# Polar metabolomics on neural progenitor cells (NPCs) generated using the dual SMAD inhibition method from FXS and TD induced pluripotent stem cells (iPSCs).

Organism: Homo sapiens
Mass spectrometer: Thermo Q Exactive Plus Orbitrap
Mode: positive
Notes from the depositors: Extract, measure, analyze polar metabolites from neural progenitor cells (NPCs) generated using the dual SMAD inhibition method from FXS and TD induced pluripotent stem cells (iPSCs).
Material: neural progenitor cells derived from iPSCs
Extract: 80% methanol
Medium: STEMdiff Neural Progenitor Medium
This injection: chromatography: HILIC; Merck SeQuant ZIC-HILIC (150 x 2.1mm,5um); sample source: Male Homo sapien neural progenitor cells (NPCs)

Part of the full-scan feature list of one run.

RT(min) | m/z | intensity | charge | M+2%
4.20 | 222.140 | 2.0e5 | - | -
4.20 | 222.095 | 1.9e5 | - | -
4.20 | 708.296 | 1.6e5 | - | -
4.20 | 76.257 | 1.3e5 | - | -
4.20 | 282.053 | 1.2e5 | - | -
4.20 | 278.211 | 1.2e5 | - | -
4.20 | 155.081 | 1.1e5 | - | -
4.20 | 100.824 | 9.6e4 | - | -
4.20 | 343.189 | 9.1e4 | - | -
4.20 | 99.067 | 7.8e4 | - | -
4.20 | 128.143 | 7.7e4 | - | -
4.20 | 307.106 | 6.4e4 | - | -
4.22 | 466.209 | 5.8e5 | - | -
4.22 | 481.180 | 3.3e5 | - | -
4.22 | 455.185 | 1.8e5 | - | -
4.22 | 309.184 | 1.6e5 | - | -
4.22 | 83.085 | 1.3e5 | - | -
4.22 | 222.221 | 1.3e5 | - | -
4.22 | 164.082 | 1.3e5 | - | -
4.22 | 923.395 | 1.0e5 | - | -
4.22 | 515.412 | 1.0e5 | - | -
4.22 | 150.066 | 1.0e5 | - | -
4.22 | 142.033 | 8.8e4 | - | -
4.22 | 205.064 | 7.6e4 | - | -
4.25 | 902.466 | 3.6e5 | 1 | 25
4.25 | 246.093 | 3.5e5 | - | -
4.25 | 467.201 | 2.5e5 | - | -
4.25 | 83.086 | 1.5e5 | - | -
4.25 | 125.107 | 1.4e5 | - | -
4.25 | 203.102 | 1.3e5 | - | -
4.25 | 206.067 | 1.1e5 | - | -
4.25 | 283.168 | 8.3e4 | - | -
4.25 | 213.123 | 6.5e4 | - | -
4.27 | 295.205 | 3.6e5 | - | -
4.27 | 683.306 | 3.6e5 | 2 | -
4.27 | 288.253 | 2.6e5 | - | -
4.27 | 261.075 | 2.4e5 | - | -
4.27 | 258.108 | 1.8e5 | - | -
4.27 | 689.313 | 1.6e5 | - | -
4.27 | 516.425 | 1.4e5 | - | -
4.27 | 219.134 | 1.2e5 | - | -
4.27 | 223.735 | 1.2e5 | - | -
4.27 | 702.287 | 1.1e5 | - | -
4.27 | 76.257 | 1.0e5 | - | -
4.27 | 200.237 | 8.5e4 | - | -
4.27 | 161.111 | 7.7e4 | - | -
4.29 | 134.027 | 6.5e5 | - | -
4.29 | 201.196 | 2.2e5 | - | -
4.29 | 280.169 | 1.6e5 | - | -
4.29 | 479.216 | 1.4e5 | - | -
4.29 | 223.733 | 1.4e5 | - | -
4.29 | 220.516 | 1.2e5 | - | -
4.29 | 321.220 | 9.9e4 | - | -
4.29 | 380.221 | 9.4e4 | - | -
4.29 | 116.107 | 8.9e4 | - | -
4.29 | 170.092 | 8.8e4 | - | -
4.29 | 295.168 | 8.8e4 | - | -
4.29 | 117.074 | 7.0e4 | - | -
4.29 | 135.080 | 6.6e4 | - | -
4.32 | 159.149 | 2.4e5 | - | -
4.32 | 131.162 | 2.2e5 | - | -
4.32 | 220.514 | 1.1e5 | - | -
4.32 | 142.061 | 9.6e4 | - | -
4.32 | 151.086 | 9.2e4 | - | -
4.32 | 269.210 | 9.0e4 | - | -
4.32 | 175.090 | 7.7e4 | - | -
4.32 | 157.133 | 7.7e4 | - | -
4.32 | 256.263 | 6.9e4 | - | -
4.32 | 111.044 | 6.5e4 | - | -
4.34 | 90.055 | 6.6e5 | - | -
4.34 | 112.051 | 5.9e5 | - | -
4.34 | 143.154 | 2.4e5 | - | -
4.34 | 220.086 | 1.7e5 | - | -
4.34 | 311.219 | 1.5e5 | - | -
4.34 | 238.107 | 1.3e5 | - | -
4.34 | 400.243 | 1.2e5 | - | -
4.34 | 239.128 | 9.3e4 | - | -
4.34 | 105.045 | 8.2e4 | - | -
4.34 | 112.076 | 8.2e4 | - | -
4.37 | 285.124 | 3.5e5 | - | -
4.37 | 441.226 | 3.1e5 | - | -
4.37 | 357.170 | 2.0e5 | - | -
4.37 | 76.040 | 1.5e5 | - | -
4.37 | 185.100 | 1.5e5 | - | -
4.37 | 678.294 | 9.2e4 | - | -
4.37 | 222.010 | 7.9e4 | - | -
4.37 | 228.195 | 7.5e4 | - | -
4.37 | 179.126 | 6.7e4 | - | -
4.37 | 204.087 | 5.2e4 | - | -
4.39 | 220.109 | 6.0e5 | - | -
4.39 | 220.135 | 1.6e5 | - | -
4.39 | 98.023 | 1.6e5 | - | -
4.39 | 220.097 | 1.5e5 | - | -
4.39 | 221.713 | 1.4e5 | - | -
4.39 | 124.076 | 1.3e5 | - | -
4.39 | 218.538 | 1.2e5 | - | -
4.39 | 228.103 | 9.8e4 | - | -
4.39 | 137.059 | 9.6e4 | - | -
4.39 | 259.077 | 9.3e4 | - | -
4.39 | 242.111 | 9.1e4 | - | -
